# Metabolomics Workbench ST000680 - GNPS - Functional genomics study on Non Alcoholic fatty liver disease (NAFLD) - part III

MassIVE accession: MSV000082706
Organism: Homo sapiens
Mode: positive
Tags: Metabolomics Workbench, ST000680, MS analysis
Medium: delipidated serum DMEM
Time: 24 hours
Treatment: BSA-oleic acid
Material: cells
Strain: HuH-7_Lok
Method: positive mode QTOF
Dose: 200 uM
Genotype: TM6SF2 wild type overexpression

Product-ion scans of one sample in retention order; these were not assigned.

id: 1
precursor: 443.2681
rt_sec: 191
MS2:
Peak: 309.2090 / 41
Peak: 323.2237 / 100
Peak: 341.2316 / 2
Peak: 383.2449 / 29
Peak: 443.2670 / 67
$$$$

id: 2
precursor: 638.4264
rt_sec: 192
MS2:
Peak: 59.0634 / 11
Peak: 339.2879 / 6
Peak: 525.1732 / 1
Peak: 526.1763 / 2
Peak: 581.2484 / 3
Peak: 582.2455 / 16
Peak: 593.3705 / 1
Peak: 603.5193 / 4
Peak: 621.3218 / 4
Peak: 638.4230 / 100
$$$$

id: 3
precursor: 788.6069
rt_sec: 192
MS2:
Peak: 184.0754 / 14
Peak: 309.2115 / 13
Peak: 443.2579 / 11
Peak: 443.2789 / 7
Peak: 444.2693 / 23
Peak: 668.5241 / 9
Peak: 728.5531 / 16
Peak: 752.4963 / 6
Peak: 770.5275 / 11
Peak: 788.5952 / 100
$$$$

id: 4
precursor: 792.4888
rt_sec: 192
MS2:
Peak: 59.0648 / 11
Peak: 184.0708 / 28
Peak: 447.2605 / 18
Peak: 486.3557 / 100
Peak: 607.5505 / 27
Peak: 651.4479 / 28
Peak: 734.5112 / 38
Peak: 774.5232 / 62
Peak: 774.5664 / 53
Peak: 774.5964 / 31
$$$$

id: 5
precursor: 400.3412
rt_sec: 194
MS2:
Peak: 95.0864 / 6
Peak: 121.1014 / 6
Peak: 123.1157 / 5
Peak: 161.1292 / 5
Peak: 175.1468 / 7
Peak: 273.2568 / 41
Peak: 291.2659 / 100
Peak: 365.3057 / 47
Peak: 383.3158 / 49
Peak: 400.3373 / 55
$$$$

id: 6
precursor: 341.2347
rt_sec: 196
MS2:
Peak: 152.0631 / 5
Peak: 165.0686 / 2
Peak: 182.0755 / 3
Peak: 215.0802 / 2
Peak: 229.0554 / 2
Peak: 265.0578 / 4
Peak: 323.2234 / 100
$$$$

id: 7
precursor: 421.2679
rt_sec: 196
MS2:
Peak: 59.0638 / 24
Peak: 326.0345 / 12
Peak: 338.1933 / 16
Peak: 339.2030 / 100
Peak: 361.1526 / 34
Peak: 380.2263 / 14
Peak: 380.2520 / 16
Peak: 403.3475 / 15
Peak: 403.3667 / 14
Peak: 404.3236 / 13
$$$$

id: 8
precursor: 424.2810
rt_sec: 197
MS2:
Peak: 237.1477 / 13
Peak: 266.1497 / 3
Peak: 323.2251 / 100
Peak: 341.2381 / 3
Peak: 364.2526 / 4
Peak: 383.2485 / 17
Peak: 424.2816 / 32
$$$$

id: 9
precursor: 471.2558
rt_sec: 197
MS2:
Peak: 86.0730 / 11
Peak: 310.2525 / 5
Peak: 389.2492 / 2
Peak: 411.3317 / 2
Peak: 413.1794 / 3
Peak: 413.2655 / 17
Peak: 427.2592 / 2
Peak: 436.3482 / 4
Peak: 454.2244 / 5
Peak: 471.2569 / 100
$$$$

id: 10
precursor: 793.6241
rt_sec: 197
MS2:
Peak: 221.1756 / 15
Peak: 222.1839 / 2
Peak: 250.1779 / 9
Peak: 266.1696 / 6
Peak: 362.2981 / 5
Peak: 391.2747 / 3
Peak: 408.2996 / 100
Peak: 711.4888 / 3
Peak: 730.4406 / 8
Peak: 775.5490 / 3
$$$$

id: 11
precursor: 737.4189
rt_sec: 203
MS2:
Peak: 101.0693 / 1
Peak: 101.1082 / 14
Peak: 184.0730 / 3
Peak: 552.2616 / 1
Peak: 635.2980 / 1
Peak: 635.3704 / 1
Peak: 638.3524 / 1
Peak: 677.1756 / 2
Peak: 677.4534 / 1
Peak: 737.4238 / 100
$$$$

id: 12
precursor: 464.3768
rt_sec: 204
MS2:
Peak: 74.0982 / 14
Peak: 86.0968 / 3
Peak: 124.9996 / 2
Peak: 184.0758 / 4
Peak: 423.3241 / 65
Peak: 429.0871 / 2
Peak: 446.3780 / 2
Peak: 447.1254 / 2
Peak: 447.2776 / 2
Peak: 464.3828 / 100
$$$$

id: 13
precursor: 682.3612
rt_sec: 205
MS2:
Peak: 59.0631 / 2
Peak: 353.1858 / 2
Peak: 397.2457 / 2
Peak: 531.2709 / 2
Peak: 637.3353 / 15
Peak: 665.3492 / 8
Peak: 665.4454 / 2
Peak: 673.4841 / 5
Peak: 673.9797 / 4
Peak: 682.3621 / 100
$$$$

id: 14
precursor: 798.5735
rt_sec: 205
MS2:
Peak: 136.0423 / 5
Peak: 149.0226 / 16
Peak: 167.0328 / 5
Peak: 261.1493 / 3
Peak: 279.1600 / 7
Peak: 391.2819 / 100
Peak: 408.2916 / 91
Peak: 738.5056 / 2
Peak: 798.5786 / 33
$$$$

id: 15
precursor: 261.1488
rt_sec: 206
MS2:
Peak: 98.9757 / 100
Peak: 99.9779 / 35
Peak: 140.0000 / 26
Peak: 141.0017 / 40
Peak: 158.9934 / 61
Peak: 160.0030 / 38
Peak: 200.0238 / 21
Peak: 201.0562 / 16
Peak: 201.1012 / 21
Peak: 220.0562 / 22
$$$$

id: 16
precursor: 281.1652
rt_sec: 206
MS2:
Peak: 121.0294 / 6
Peak: 122.0300 / 4
Peak: 123.0330 / 2
Peak: 149.0224 / 57
Peak: 150.0255 / 85
Peak: 151.0274 / 100
Peak: 205.0869 / 3
Peak: 206.0893 / 11
Peak: 207.0901 / 18
Peak: 281.1624 / 31
$$$$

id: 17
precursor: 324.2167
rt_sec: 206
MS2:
Peak: 127.0858 / 3
Peak: 149.0214 / 42
Peak: 149.0885 / 3
Peak: 181.0889 / 6
Peak: 205.0812 / 20
Peak: 223.1111 / 5
Peak: 242.2446 / 10
Peak: 279.1543 / 39
Peak: 289.1662 / 7
Peak: 324.2148 / 100
$$$$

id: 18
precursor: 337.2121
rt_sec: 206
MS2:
Peak: 59.0628 / 100
Peak: 279.0904 / 4
Peak: 337.2119 / 60
$$$$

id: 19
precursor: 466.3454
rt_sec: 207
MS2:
Peak: 59.0598 / 14
Peak: 59.0661 / 22
Peak: 145.0950 / 15
Peak: 406.2404 / 28
Peak: 408.2808 / 49
Peak: 408.2959 / 46
Peak: 425.3113 / 19
Peak: 425.3398 / 50
Peak: 449.3872 / 19
Peak: 466.3426 / 100
$$$$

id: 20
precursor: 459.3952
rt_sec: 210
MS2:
Peak: 59.0629 / 19
Peak: 69.0470 / 14
Peak: 88.1124 / 11
Peak: 121.0647 / 6
Peak: 133.1045 / 7
Peak: 301.1406 / 100
Peak: 399.2578 / 50
Peak: 424.3543 / 6
Peak: 424.3732 / 6
Peak: 459.3885 / 71
$$$$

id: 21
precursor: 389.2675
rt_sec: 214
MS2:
Peak: 69.0722 / 5
Peak: 111.1176 / 10
Peak: 129.0541 / 21
Peak: 130.0590 / 9
Peak: 149.0226 / 100
Peak: 167.0345 / 15
Peak: 260.1864 / 8
Peak: 277.1405 / 6
Peak: 372.3201 / 49
Peak: 389.2694 / 69
$$$$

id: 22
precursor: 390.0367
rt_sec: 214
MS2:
Peak: 69.0738 / 9
Peak: 129.0518 / 17
Peak: 149.0219 / 100
Peak: 150.0240 / 45
Peak: 167.0330 / 19
Peak: 279.1546 / 13
Peak: 355.2964 / 12
Peak: 372.3002 / 7
Peak: 372.3224 / 20
Peak: 373.3198 / 26
$$$$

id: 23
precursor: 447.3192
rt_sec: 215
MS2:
Peak: 59.0624 / 100
Peak: 147.0306 / 5
Peak: 324.9468 / 14
Peak: 343.0216 / 7
Peak: 345.9123 / 10
Peak: 387.2638 / 29
Peak: 412.3741 / 8
Peak: 429.0894 / 8
Peak: 429.3629 / 17
Peak: 429.3775 / 19
$$$$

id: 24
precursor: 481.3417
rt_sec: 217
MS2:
Peak: 88.1125 / 5
Peak: 167.9920 / 4
Peak: 399.2507 / 5
Peak: 419.2461 / 4
Peak: 428.3553 / 5
Peak: 446.3766 / 7
Peak: 463.4106 / 6
Peak: 464.2267 / 3
Peak: 464.3937 / 23
Peak: 481.3419 / 100
$$$$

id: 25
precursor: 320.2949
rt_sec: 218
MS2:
Peak: 121.0620 / 4
Peak: 123.0838 / 5
Peak: 245.2249 / 6
Peak: 279.1134 / 8
Peak: 285.2445 / 4
Peak: 303.1382 / 9
Peak: 303.1854 / 6
Peak: 303.2309 / 16
Peak: 303.2935 / 6
Peak: 320.2915 / 100
$$$$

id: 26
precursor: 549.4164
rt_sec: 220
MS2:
Peak: 89.0609 / 4
Peak: 133.0835 / 5
Peak: 177.1132 / 4
Peak: 221.1366 / 2
Peak: 341.3383 / 3
Peak: 489.2523 / 11
Peak: 532.2739 / 2
Peak: 540.9015 / 31
Peak: 547.3384 / 3
Peak: 549.4147 / 100
$$$$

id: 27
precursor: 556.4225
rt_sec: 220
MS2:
Peak: 133.0830 / 33
Peak: 177.0882 / 100
Peak: 225.1173 / 22
Peak: 251.0873 / 23
Peak: 269.1066 / 16
Peak: 361.2426 / 11
Peak: 371.2211 / 86
Peak: 405.2005 / 12
Peak: 521.3906 / 17
Peak: 539.4146 / 26
$$$$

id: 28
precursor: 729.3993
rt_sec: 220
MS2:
Peak: 59.0641 / 3
Peak: 184.0745 / 1
Peak: 605.2182 / 1
Peak: 669.2741 / 2
Peak: 671.5106 / 1
Peak: 711.5980 / 1
Peak: 712.4586 / 2
Peak: 712.5501 / 2
Peak: 712.5613 / 2
Peak: 729.3936 / 100
$$$$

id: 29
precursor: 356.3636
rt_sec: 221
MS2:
Peak: 59.0631 / 48
Peak: 88.1120 / 7
Peak: 161.0946 / 16
Peak: 249.1814 / 12
Peak: 295.9418 / 4
Peak: 296.1895 / 4
Peak: 298.3090 / 14
Peak: 338.3361 / 44
Peak: 338.3633 / 7
Peak: 356.3630 / 100
$$$$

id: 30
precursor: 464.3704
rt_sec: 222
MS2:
Peak: 74.0989 / 20
Peak: 88.1138 / 6
Peak: 95.0869 / 2
Peak: 181.0223 / 7
Peak: 267.2683 / 4
Peak: 382.3101 / 5
Peak: 423.3255 / 39
Peak: 447.2848 / 77
Peak: 464.3642 / 100
$$$$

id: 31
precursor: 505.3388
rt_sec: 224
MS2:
Peak: 59.0644 / 8
Peak: 89.0612 / 12
Peak: 133.0874 / 17
Peak: 177.1116 / 9
Peak: 362.2233 / 13
Peak: 459.2732 / 8
Peak: 488.3694 / 9
Peak: 496.8725 / 100
Peak: 503.3094 / 9
Peak: 505.3417 / 42
$$$$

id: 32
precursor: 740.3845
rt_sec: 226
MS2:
Peak: 88.1125 / 100
Peak: 350.3338 / 20
Peak: 414.2623 / 51
Peak: 522.2554 / 25
Peak: 557.4825 / 31
Peak: 599.5037 / 15
Peak: 636.2766 / 24
Peak: 681.4123 / 16
Peak: 722.5028 / 49
Peak: 723.4701 / 21
$$$$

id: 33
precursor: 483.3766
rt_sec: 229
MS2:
Peak: 89.0588 / 7
Peak: 133.0847 / 6
Peak: 177.1141 / 7
Peak: 243.1539 / 5
Peak: 340.2156 / 5
Peak: 349.2372 / 24
Peak: 423.2721 / 6
Peak: 466.3532 / 4
Peak: 474.8599 / 49
Peak: 483.3760 / 100
$$$$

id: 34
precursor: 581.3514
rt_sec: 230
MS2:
Peak: 59.0625 / 24
Peak: 191.1491 / 3
Peak: 191.1557 / 11
Peak: 301.1273 / 7
Peak: 301.1448 / 47
Peak: 302.1465 / 57
Peak: 303.1454 / 34
Peak: 494.3549 / 23
Peak: 521.1110 / 6
Peak: 581.3497 / 100
$$$$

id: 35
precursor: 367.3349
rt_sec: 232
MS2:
Peak: 88.1126 / 100
Peak: 89.0708 / 3
Peak: 89.1163 / 37
Peak: 213.1570 / 3
Peak: 250.2612 / 5
Peak: 264.2656 / 3
Peak: 280.1047 / 4
Peak: 322.3113 / 8
Peak: 337.3546 / 20
Peak: 367.3357 / 37
$$$$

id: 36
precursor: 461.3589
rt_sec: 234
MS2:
Peak: 59.0616 / 19
Peak: 71.0616 / 70
Peak: 124.0799 / 19
Peak: 133.0915 / 23
Peak: 318.1963 / 20
Peak: 426.3162 / 17
Peak: 426.3555 / 29
Peak: 426.3828 / 64
Peak: 452.8482 / 41
Peak: 461.3627 / 100
$$$$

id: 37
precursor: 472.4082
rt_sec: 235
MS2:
Peak: 59.0629 / 12
Peak: 102.1295 / 8
Peak: 413.2426 / 5
Peak: 413.2630 / 72
Peak: 414.2671 / 34
Peak: 423.3026 / 6
Peak: 437.3503 / 16
Peak: 455.3313 / 17
Peak: 455.3862 / 8
Peak: 472.4101 / 100
$$$$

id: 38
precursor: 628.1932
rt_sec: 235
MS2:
Peak: 223.0627 / 27
Peak: 266.9993 / 21
Peak: 281.0496 / 16
Peak: 341.0208 / 17
Peak: 355.0686 / 93
Peak: 371.1019 / 100
Peak: 429.0902 / 17
Peak: 445.1176 / 34
Peak: 593.1609 / 9
Peak: 628.1927 / 99
$$$$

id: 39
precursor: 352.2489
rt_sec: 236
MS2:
Peak: 74.0972 / 100
Peak: 149.0175 / 6
Peak: 270.2748 / 2
Peak: 279.2196 / 4
Peak: 295.1782 / 2
Peak: 335.1938 / 5
Peak: 335.2713 / 2
Peak: 335.2946 / 34
Peak: 352.2467 / 42
$$$$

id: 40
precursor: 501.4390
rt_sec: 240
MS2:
Peak: 59.0629 / 28
Peak: 111.0918 / 82
Peak: 413.2745 / 11
Peak: 441.3289 / 14
Peak: 501.4328 / 100
$$$$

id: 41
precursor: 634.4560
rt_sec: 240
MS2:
Peak: 89.0596 / 3
Peak: 291.2485 / 3
Peak: 391.2967 / 6
Peak: 413.2600 / 10
Peak: 617.4026 / 2
Peak: 617.4274 / 29
Peak: 617.4587 / 3
Peak: 632.4415 / 3
Peak: 634.4506 / 100
$$$$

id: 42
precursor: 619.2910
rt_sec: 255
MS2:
Peak: 117.0150 / 1
Peak: 361.1536 / 3
Peak: 456.3282 / 1
Peak: 507.1733 / 2
Peak: 533.2349 / 1
Peak: 559.1938 / 1
Peak: 563.2366 / 5
Peak: 589.2878 / 13
Peak: 617.3237 / 1
Peak: 619.2940 / 100
$$$$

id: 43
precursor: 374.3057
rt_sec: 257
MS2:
Peak: 91.0546 / 21
Peak: 93.0691 / 21
Peak: 107.0905 / 24
Peak: 133.1009 / 22
Peak: 147.1158 / 28
Peak: 181.1066 / 25
Peak: 215.1841 / 24
Peak: 357.2018 / 21
Peak: 357.2892 / 22
Peak: 374.3111 / 100
$$$$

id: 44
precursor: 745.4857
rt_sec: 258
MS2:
Peak: 184.0721 / 38
Peak: 219.1727 / 100
Peak: 562.4530 / 47
Peak: 604.4903 / 10
Peak: 685.4009 / 10
Peak: 686.4391 / 16
Peak: 686.4731 / 15
Peak: 727.5322 / 13
Peak: 728.4491 / 8
Peak: 728.4728 / 19
$$$$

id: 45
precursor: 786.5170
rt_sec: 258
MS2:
Peak: 184.0734 / 50
Peak: 332.1565 / 4
Peak: 395.2999 / 4
Peak: 413.2542 / 4
Peak: 601.5243 / 4
Peak: 645.5092 / 7
Peak: 768.4920 / 19
Peak: 768.5611 / 22
Peak: 769.4777 / 4
Peak: 786.5104 / 100
$$$$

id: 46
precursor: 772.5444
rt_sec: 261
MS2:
Peak: 184.0714 / 12
Peak: 631.4965 / 1
Peak: 754.5321 / 15
Peak: 755.4502 / 1
Peak: 755.5951 / 1
Peak: 772.5444 / 100
$$$$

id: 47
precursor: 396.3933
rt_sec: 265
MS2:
Peak: 59.0625 / 75
Peak: 118.1228 / 4
Peak: 172.0398 / 6
Peak: 270.2484 / 4
Peak: 295.1946 / 6
Peak: 351.3474 / 3
Peak: 366.3917 / 7
Peak: 379.2997 / 3
Peak: 379.3687 / 6
Peak: 396.3955 / 100
$$$$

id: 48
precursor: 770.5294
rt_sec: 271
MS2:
Peak: 184.0747 / 3
Peak: 587.4618 / 14
Peak: 611.4938 / 1
Peak: 611.5079 / 1
Peak: 629.5172 / 1
Peak: 629.5576 / 1
Peak: 655.3088 / 1
Peak: 711.4531 / 11
Peak: 752.5204 / 3
Peak: 770.5260 / 100
$$$$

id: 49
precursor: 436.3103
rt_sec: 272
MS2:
Peak: 71.0894 / 13
Peak: 113.1348 / 12
Peak: 149.0224 / 100
Peak: 167.0335 / 22
Peak: 279.1575 / 18
Peak: 293.1729 / 19
Peak: 376.2903 / 31
Peak: 377.1299 / 11
Peak: 391.2852 / 100
Peak: 419.3160 / 81
$$$$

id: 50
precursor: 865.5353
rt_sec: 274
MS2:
Peak: 163.1110 / 5
Peak: 219.1733 / 20
Peak: 350.1722 / 3
Peak: 444.1384 / 5
Peak: 500.2015 / 2
Peak: 550.1799 / 5
Peak: 606.2369 / 4
Peak: 662.3057 / 13
Peak: 814.4960 / 2
Peak: 865.5348 / 100
$$$$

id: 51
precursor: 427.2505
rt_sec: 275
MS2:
Peak: 59.0627 / 2
Peak: 88.1119 / 2
Peak: 164.9831 / 16
Peak: 179.0003 / 22
Peak: 180.9747 / 3
Peak: 194.9885 / 2
Peak: 247.0593 / 12
Peak: 261.0868 / 2
Peak: 329.1575 / 2
Peak: 427.2532 / 100
$$$$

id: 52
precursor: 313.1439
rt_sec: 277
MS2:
Peak: 59.0625 / 3
Peak: 91.0543 / 78
Peak: 142.1190 / 4
Peak: 149.0232 / 100
Peak: 205.0837 / 44
Peak: 239.0662 / 3
Peak: 271.9585 / 8
Peak: 277.1914 / 3
Peak: 296.1885 / 3
Peak: 313.1458 / 58
$$$$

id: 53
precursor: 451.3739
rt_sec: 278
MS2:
Peak: 59.0626 / 100
Peak: 60.0633 / 32
Peak: 60.0821 / 11
Peak: 102.1259 / 6
Peak: 219.0912 / 11
Peak: 269.1610 / 8
Peak: 410.3708 / 24
Peak: 433.3722 / 20
Peak: 434.1394 / 20
Peak: 434.3276 / 20
$$$$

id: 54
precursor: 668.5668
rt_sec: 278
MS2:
Peak: 141.1619 / 1
Peak: 371.2148 / 3
Peak: 510.1974 / 1
Peak: 511.1821 / 1
Peak: 567.2450 / 2
Peak: 623.3228 / 22
Peak: 627.3171 / 33
Peak: 645.3133 / 1
Peak: 666.4586 / 1
Peak: 668.5651 / 100
$$$$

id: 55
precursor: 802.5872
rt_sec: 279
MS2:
Peak: 182.1627 / 1
Peak: 184.0713 / 12
Peak: 643.2897 / 1
Peak: 643.5452 / 1
Peak: 644.2740 / 1
Peak: 644.3082 / 2
Peak: 661.5439 / 1
Peak: 784.4828 / 1
Peak: 784.5806 / 24
Peak: 802.5896 / 100
$$$$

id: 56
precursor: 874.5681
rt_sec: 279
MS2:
Peak: 184.0708 / 5
Peak: 575.4953 / 15
Peak: 577.5270 / 5
Peak: 601.5062 / 3
Peak: 603.5215 / 3
Peak: 603.5413 / 8
Peak: 620.3824 / 6
Peak: 856.5700 / 4
Peak: 856.6024 / 2
Peak: 874.5724 / 100
$$$$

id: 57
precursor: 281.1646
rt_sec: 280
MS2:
Peak: 121.0273 / 4
Peak: 122.0329 / 4
Peak: 123.0360 / 2
Peak: 149.0229 / 51
Peak: 150.0266 / 83
Peak: 151.0272 / 100
Peak: 205.0851 / 3
Peak: 206.0901 / 12
Peak: 207.0916 / 20
Peak: 281.1636 / 31
$$$$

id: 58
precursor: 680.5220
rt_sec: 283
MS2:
Peak: 59.0634 / 44
Peak: 60.0647 / 5
Peak: 184.0725 / 20
Peak: 335.1752 / 4
Peak: 453.1276 / 6
Peak: 509.1822 / 25
Peak: 565.2466 / 18
Peak: 621.3093 / 100
Peak: 678.1960 / 6
Peak: 680.5240 / 28
$$$$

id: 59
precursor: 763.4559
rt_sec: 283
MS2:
Peak: 143.1175 / 22
Peak: 143.1535 / 100
Peak: 184.0727 / 19
Peak: 311.2567 / 29
Peak: 312.2588 / 19
Peak: 337.2745 / 18
Peak: 338.2750 / 19
Peak: 703.3038 / 46
Peak: 746.4932 / 21
Peak: 763.4545 / 85
$$$$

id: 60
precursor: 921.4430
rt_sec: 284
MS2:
Peak: 301.1388 / 18
Peak: 643.2902 / 100
Peak: 921.4410 / 62
$$$$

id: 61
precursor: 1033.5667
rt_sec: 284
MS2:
Peak: 412.4149 / 10
Peak: 413.2658 / 37
Peak: 413.4170 / 8
Peak: 643.2916 / 67
Peak: 1033.5695 / 100
$$$$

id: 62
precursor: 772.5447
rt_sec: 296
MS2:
Peak: 184.0727 / 13
Peak: 589.4742 / 1
Peak: 713.4724 / 1
Peak: 714.5188 / 1
Peak: 738.5264 / 1
Peak: 754.5401 / 26
Peak: 772.5452 / 100
$$$$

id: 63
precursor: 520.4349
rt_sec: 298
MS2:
Peak: 88.1142 / 90
Peak: 102.1245 / 53
Peak: 157.1294 / 21
Peak: 211.1340 / 24
Peak: 286.1153 / 19
Peak: 443.2548 / 35
Peak: 479.3323 / 24
Peak: 503.2978 / 100
Peak: 503.3202 / 63
Peak: 520.4323 / 89
$$$$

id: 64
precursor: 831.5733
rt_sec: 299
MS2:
Peak: 184.0721 / 24
Peak: 219.1687 / 8
Peak: 413.2640 / 100
Peak: 441.3001 / 88
Peak: 441.4113 / 6
Peak: 714.4910 / 6
Peak: 771.4339 / 11
Peak: 773.5379 / 21
Peak: 773.5640 / 21
Peak: 813.6092 / 11
$$$$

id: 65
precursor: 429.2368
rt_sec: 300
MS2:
Peak: 59.0619 / 3
Peak: 59.0682 / 2
Peak: 165.0885 / 22
Peak: 383.3387 / 1
Peak: 412.3188 / 12
Peak: 429.2417 / 100
$$$$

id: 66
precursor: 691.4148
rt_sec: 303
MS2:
Peak: 184.0733 / 89
Peak: 185.0779 / 18
Peak: 301.1407 / 28
Peak: 413.2682 / 100
Peak: 689.3088 / 5
$$$$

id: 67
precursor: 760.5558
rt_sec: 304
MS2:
Peak: 184.0733 / 29
Peak: 601.5266 / 13
Peak: 702.5057 / 100
Peak: 742.5276 / 7
Peak: 742.5551 / 4
$$$$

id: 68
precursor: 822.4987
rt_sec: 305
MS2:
Peak: 184.0742 / 8
Peak: 339.2878 / 10
Peak: 340.2938 / 11
Peak: 385.2701 / 9
Peak: 386.2802 / 8
Peak: 639.4944 / 24
Peak: 677.5533 / 8
Peak: 763.4874 / 28
Peak: 764.5617 / 9
Peak: 822.5055 / 100
$$$$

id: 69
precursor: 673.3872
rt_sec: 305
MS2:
Peak: 328.2519 / 23
Peak: 532.4484 / 89
Peak: 671.3555 / 100
$$$$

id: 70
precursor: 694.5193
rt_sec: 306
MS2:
Peak: 86.0962 / 1
Peak: 184.0705 / 4
Peak: 474.4665 / 8
Peak: 492.4772 / 9
Peak: 579.5284 / 11
Peak: 654.4239 / 3
Peak: 664.9760 / 6
Peak: 677.4448 / 4
Peak: 692.3311 / 1
Peak: 694.5161 / 100
$$$$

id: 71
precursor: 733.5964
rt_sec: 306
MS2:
Peak: 184.0719 / 23
Peak: 675.5415 / 100
$$$$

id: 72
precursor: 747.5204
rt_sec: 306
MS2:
Peak: 184.0718 / 11
Peak: 185.0757 / 2
Peak: 311.2567 / 30
Peak: 337.2686 / 1
Peak: 339.2898 / 36
Peak: 711.4760 / 1
Peak: 729.4797 / 2
Peak: 729.5081 / 2
Peak: 729.5372 / 2
Peak: 747.5314 / 100
$$$$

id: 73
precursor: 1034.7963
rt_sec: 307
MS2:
Peak: 514.4604 / 16
Peak: 638.4207 / 3
Peak: 638.4477 / 17
Peak: 644.2829 / 3
Peak: 697.4692 / 2
Peak: 697.4804 / 3
Peak: 697.5179 / 92
Peak: 698.5186 / 13
Peak: 698.5488 / 3
Peak: 1034.7913 / 100
$$$$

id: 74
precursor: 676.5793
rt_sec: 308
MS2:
Peak: 125.0000 / 3
Peak: 184.0727 / 100
Peak: 185.0758 / 25
Peak: 658.5321 / 6
Peak: 674.3864 / 3
$$$$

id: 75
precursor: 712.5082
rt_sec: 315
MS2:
Peak: 184.0714 / 11
Peak: 523.4743 / 5
Peak: 529.4083 / 3
Peak: 540.4730 / 5
Peak: 571.4697 / 4
Peak: 653.4142 / 6
Peak: 664.4687 / 8
Peak: 700.4869 / 3
Peak: 701.5605 / 21
Peak: 712.5044 / 100
$$$$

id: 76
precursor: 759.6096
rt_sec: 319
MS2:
Peak: 184.0726 / 26
Peak: 363.2847 / 5
Peak: 364.2965 / 5
Peak: 574.4996 / 8
Peak: 618.4634 / 3
Peak: 618.5320 / 4
Peak: 640.4571 / 3
Peak: 699.5383 / 20
Peak: 701.5566 / 100
Peak: 741.5162 / 4
$$$$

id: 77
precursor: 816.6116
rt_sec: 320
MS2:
Peak: 184.0724 / 22
Peak: 339.2889 / 100
Peak: 340.2906 / 37
Peak: 341.2956 / 15
Peak: 361.2736 / 14
Peak: 362.2748 / 26
Peak: 363.2862 / 91
Peak: 729.5229 / 20
Peak: 798.5613 / 14
Peak: 799.5416 / 46
$$$$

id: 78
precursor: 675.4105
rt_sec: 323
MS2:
Peak: 184.0727 / 100
Peak: 534.4581 / 2
Peak: 534.4779 / 2
Peak: 657.5220 / 4
Peak: 673.4088 / 3
Peak: 675.4180 / 46
$$$$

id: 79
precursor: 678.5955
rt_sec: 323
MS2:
Peak: 124.9992 / 4
Peak: 184.0731 / 100
Peak: 185.0761 / 25
Peak: 676.4000 / 3
$$$$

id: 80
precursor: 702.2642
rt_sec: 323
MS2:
Peak: 124.9994 / 2
Peak: 184.0726 / 100
Peak: 185.0763 / 14
Peak: 640.4608 / 3
Peak: 677.5522 / 4
Peak: 684.5517 / 3
Peak: 699.5376 / 10
$$$$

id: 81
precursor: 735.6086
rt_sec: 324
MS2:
Peak: 184.0729 / 27
Peak: 339.2885 / 3
Peak: 340.2945 / 5
Peak: 549.4867 / 7
Peak: 550.4905 / 58
Peak: 576.5071 / 3
Peak: 594.4503 / 2
Peak: 675.3936 / 2
Peak: 677.5551 / 100
$$$$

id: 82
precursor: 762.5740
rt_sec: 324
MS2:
Peak: 184.0734 / 15
Peak: 577.5070 / 4
Peak: 704.5212 / 100
Peak: 762.5720 / 28
$$$$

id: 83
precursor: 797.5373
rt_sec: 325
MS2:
Peak: 184.0720 / 21
Peak: 311.2509 / 10
Peak: 313.2725 / 25
Peak: 337.2727 / 13
Peak: 339.2894 / 100
Peak: 361.2640 / 16
Peak: 361.2818 / 23
Peak: 391.3045 / 16
Peak: 612.4868 / 20
Peak: 638.5226 / 10
$$$$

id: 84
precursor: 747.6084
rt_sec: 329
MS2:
Peak: 184.0725 / 23
Peak: 575.5017 / 8
Peak: 689.5581 / 100
$$$$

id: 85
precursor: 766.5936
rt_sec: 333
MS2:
Peak: 184.0723 / 62
Peak: 313.2744 / 93
Peak: 339.2897 / 100
Peak: 575.4990 / 2
Peak: 577.5134 / 19
Peak: 625.5203 / 13
Peak: 713.5073 / 3
Peak: 731.5211 / 13
Peak: 749.5339 / 56
$$$$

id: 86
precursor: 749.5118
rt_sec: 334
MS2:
Peak: 184.0728 / 52
Peak: 313.2731 / 76
Peak: 339.2857 / 77
Peak: 476.3123 / 59
Peak: 563.5072 / 14
Peak: 564.5004 / 100
Peak: 577.5087 / 11
Peak: 608.4742 / 12
Peak: 622.3984 / 15
Peak: 731.5145 / 13
$$$$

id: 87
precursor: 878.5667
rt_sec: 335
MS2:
Peak: 184.0723 / 8
Peak: 601.5158 / 63
Peak: 860.6045 / 3
Peak: 861.5438 / 12
Peak: 878.5667 / 100
$$$$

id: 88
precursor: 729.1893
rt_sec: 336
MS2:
Peak: 124.9990 / 3
Peak: 184.0723 / 100
Peak: 185.0760 / 15
Peak: 476.3135 / 3
Peak: 543.4382 / 4
Peak: 704.5252 / 11
Peak: 705.5264 / 10
Peak: 726.5013 / 15
Peak: 726.5614 / 3
Peak: 727.5099 / 15
$$$$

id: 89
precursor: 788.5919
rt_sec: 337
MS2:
Peak: 184.0727 / 14
Peak: 603.5249 / 2
Peak: 730.5356 / 100
Peak: 788.5891 / 23
$$$$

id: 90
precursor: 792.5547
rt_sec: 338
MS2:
Peak: 184.0725 / 15
Peak: 339.2887 / 59
Peak: 603.5306 / 2
Peak: 757.5338 / 4
Peak: 775.5421 / 16
Peak: 792.5527 / 100
$$$$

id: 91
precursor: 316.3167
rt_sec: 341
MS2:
Peak: 93.0710 / 6
Peak: 195.1725 / 6
Peak: 257.2522 / 25
Peak: 281.1372 / 8
Peak: 281.2199 / 7
Peak: 281.2538 / 10
Peak: 299.1864 / 14
Peak: 299.2722 / 4
Peak: 299.2949 / 100
Peak: 299.3256 / 5
$$$$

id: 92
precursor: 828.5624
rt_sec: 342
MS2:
Peak: 184.0733 / 38
Peak: 339.2880 / 49
Peak: 375.2881 / 30
Peak: 522.3533 / 6
Peak: 547.4645 / 6
Peak: 768.4789 / 11
Peak: 770.5321 / 5
Peak: 793.5286 / 10
Peak: 810.5920 / 100
Peak: 811.5430 / 20
$$$$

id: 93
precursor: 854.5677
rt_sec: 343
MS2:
Peak: 184.0725 / 13
Peak: 577.5155 / 22
Peak: 794.4824 / 1
Peak: 837.5487 / 3
Peak: 854.5665 / 100
$$$$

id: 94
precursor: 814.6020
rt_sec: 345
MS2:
Peak: 184.0735 / 12
Peak: 629.5374 / 4
Peak: 756.5521 / 100
Peak: 814.5959 / 33
$$$$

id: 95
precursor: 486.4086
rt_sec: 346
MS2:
Peak: 85.1038 / 7
Peak: 101.0230 / 10
Peak: 113.1361 / 15
Peak: 169.1918 / 9
Peak: 199.0958 / 11
Peak: 253.2858 / 44
Peak: 353.3040 / 56
Peak: 468.4565 / 7
Peak: 469.3881 / 100
Peak: 486.4081 / 55
$$$$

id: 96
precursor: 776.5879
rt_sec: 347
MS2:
Peak: 184.0728 / 17
Peak: 339.2890 / 3
Peak: 340.2906 / 5
Peak: 718.5345 / 100
$$$$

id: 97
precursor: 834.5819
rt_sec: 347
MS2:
Peak: 184.0741 / 14
Peak: 563.3499 / 4
Peak: 576.3630 / 5
Peak: 649.5151 / 22
Peak: 675.4377 / 3
Peak: 675.4622 / 5
Peak: 676.4651 / 3
Peak: 703.5497 / 3
Peak: 703.5797 / 6
Peak: 834.5815 / 100
$$$$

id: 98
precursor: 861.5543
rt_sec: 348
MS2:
Peak: 313.2694 / 4
Peak: 363.2819 / 2
Peak: 601.5164 / 100
Peak: 719.5432 / 2
Peak: 730.5361 / 3
Peak: 801.5389 / 27
Peak: 803.5930 / 2
Peak: 861.5607 / 19
$$$$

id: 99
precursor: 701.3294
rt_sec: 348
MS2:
Peak: 184.0704 / 24
Peak: 184.0820 / 6
Peak: 286.2490 / 3
Peak: 299.2538 / 2
Peak: 559.4453 / 3
Peak: 559.4671 / 9
Peak: 559.4937 / 5
Peak: 560.4742 / 100
Peak: 560.5090 / 3
$$$$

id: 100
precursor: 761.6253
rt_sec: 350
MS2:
Peak: 184.0723 / 22
Peak: 576.5082 / 3
Peak: 703.5731 / 100
$$$$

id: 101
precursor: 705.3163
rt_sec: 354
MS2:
Peak: 125.0010 / 2
Peak: 184.0741 / 100
Peak: 185.0771 / 27
Peak: 186.0781 / 11
Peak: 687.5703 / 4
$$$$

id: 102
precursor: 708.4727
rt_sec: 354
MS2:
Peak: 125.0009 / 4
Peak: 184.0738 / 100
Peak: 185.0768 / 45
Peak: 186.0783 / 21
Peak: 706.2803 / 5
$$$$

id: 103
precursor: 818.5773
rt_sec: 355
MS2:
Peak: 184.0737 / 15
Peak: 339.2888 / 10
Peak: 365.3053 / 11
Peak: 629.5455 / 1
Peak: 731.5431 / 1
Peak: 760.5764 / 1
Peak: 783.5569 / 1
Peak: 801.5609 / 5
Peak: 815.9503 / 1
Peak: 818.5673 / 100
$$$$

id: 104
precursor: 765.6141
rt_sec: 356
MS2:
Peak: 184.0726 / 16
Peak: 185.0740 / 3
Peak: 624.5043 / 26
Peak: 706.5290 / 10
Peak: 707.5386 / 100
$$$$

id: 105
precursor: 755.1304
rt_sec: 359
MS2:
Peak: 146.9815 / 22
Peak: 184.0723 / 52
Peak: 549.4706 / 8
Peak: 549.4932 / 27
Peak: 550.4831 / 22
Peak: 571.4698 / 77
Peak: 572.4690 / 62
Peak: 695.4559 / 100
Peak: 696.4672 / 63
Peak: 732.5583 / 38
$$$$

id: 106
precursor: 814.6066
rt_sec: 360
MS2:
Peak: 184.0733 / 11
Peak: 341.3043 / 2
Peak: 342.3080 / 3
Peak: 627.5364 / 8
Peak: 628.5361 / 12
Peak: 629.5379 / 62
Peak: 673.5177 / 2
Peak: 756.5523 / 100
$$$$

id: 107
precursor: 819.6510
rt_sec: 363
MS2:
Peak: 184.0733 / 12
Peak: 732.5509 / 100
Peak: 819.6578 / 6
$$$$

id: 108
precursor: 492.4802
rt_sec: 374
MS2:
Peak: 224.2414 / 1
Peak: 236.2378 / 45
Peak: 254.2516 / 13
Peak: 256.2687 / 3
Peak: 264.2727 / 19
Peak: 282.2735 / 2
Peak: 462.4578 / 5
Peak: 474.4606 / 12
Peak: 492.4767 / 100
$$$$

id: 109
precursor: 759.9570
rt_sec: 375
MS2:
Peak: 86.0978 / 4
Peak: 125.0000 / 9
Peak: 184.0726 / 100
Peak: 185.0753 / 37
Peak: 757.1455 / 7
$$$$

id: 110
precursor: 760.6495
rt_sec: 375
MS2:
Peak: 86.0977 / 3
Peak: 125.0004 / 7
Peak: 184.0731 / 100
Peak: 185.0758 / 58
Peak: 186.0777 / 32
Peak: 619.5293 / 4
Peak: 758.1486 / 12
$$$$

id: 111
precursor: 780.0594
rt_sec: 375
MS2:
Peak: 146.9817 / 9
Peak: 184.0727 / 43
Peak: 575.5026 / 13
Peak: 597.4870 / 67
Peak: 721.4798 / 77
Peak: 733.5735 / 8
Peak: 734.5574 / 10
Peak: 758.5717 / 100
Peak: 759.5735 / 37
Peak: 760.5772 / 25
$$$$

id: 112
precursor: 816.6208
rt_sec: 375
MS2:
Peak: 184.0730 / 12
Peak: 630.5516 / 3
Peak: 631.5545 / 15
Peak: 675.5251 / 11
Peak: 758.5692 / 100
$$$$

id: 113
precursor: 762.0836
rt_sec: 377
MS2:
Peak: 124.9984 / 5
Peak: 184.0722 / 100
Peak: 185.0747 / 45
Peak: 186.0767 / 32
Peak: 187.0799 / 4
Peak: 577.5179 / 9
Peak: 746.5760 / 5
Peak: 747.5657 / 6
Peak: 758.5640 / 11
Peak: 759.5765 / 7
$$$$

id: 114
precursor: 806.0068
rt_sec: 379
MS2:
Peak: 184.0733 / 36
Peak: 623.4905 / 10
Peak: 649.5034 / 13
Peak: 649.5228 / 19
Peak: 747.4957 / 16
Peak: 747.5699 / 100
Peak: 780.5627 / 8
Peak: 784.5899 / 16
Peak: 785.5992 / 12
Peak: 786.5850 / 10
$$$$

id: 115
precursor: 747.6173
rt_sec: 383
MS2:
Peak: 86.0976 / 2
Peak: 124.9998 / 6
Peak: 184.0724 / 100
Peak: 185.0753 / 40
Peak: 745.1802 / 10
$$$$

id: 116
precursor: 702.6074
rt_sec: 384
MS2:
Peak: 256.2626 / 4
Peak: 266.2852 / 3
Peak: 284.2945 / 8
Peak: 302.3064 / 3
Peak: 504.5129 / 3
Peak: 522.5240 / 73
Peak: 540.5342 / 100
Peak: 561.4839 / 2
$$$$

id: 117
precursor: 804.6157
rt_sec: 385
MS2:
Peak: 184.0726 / 14
Peak: 649.5181 / 4
Peak: 663.5337 / 2
Peak: 746.5647 / 100
Peak: 804.6093 / 76
$$$$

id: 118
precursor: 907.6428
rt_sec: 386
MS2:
Peak: 341.3058 / 3
Peak: 342.3075 / 3
Peak: 629.5461 / 19
Peak: 630.5527 / 100
Peak: 890.5792 / 19
$$$$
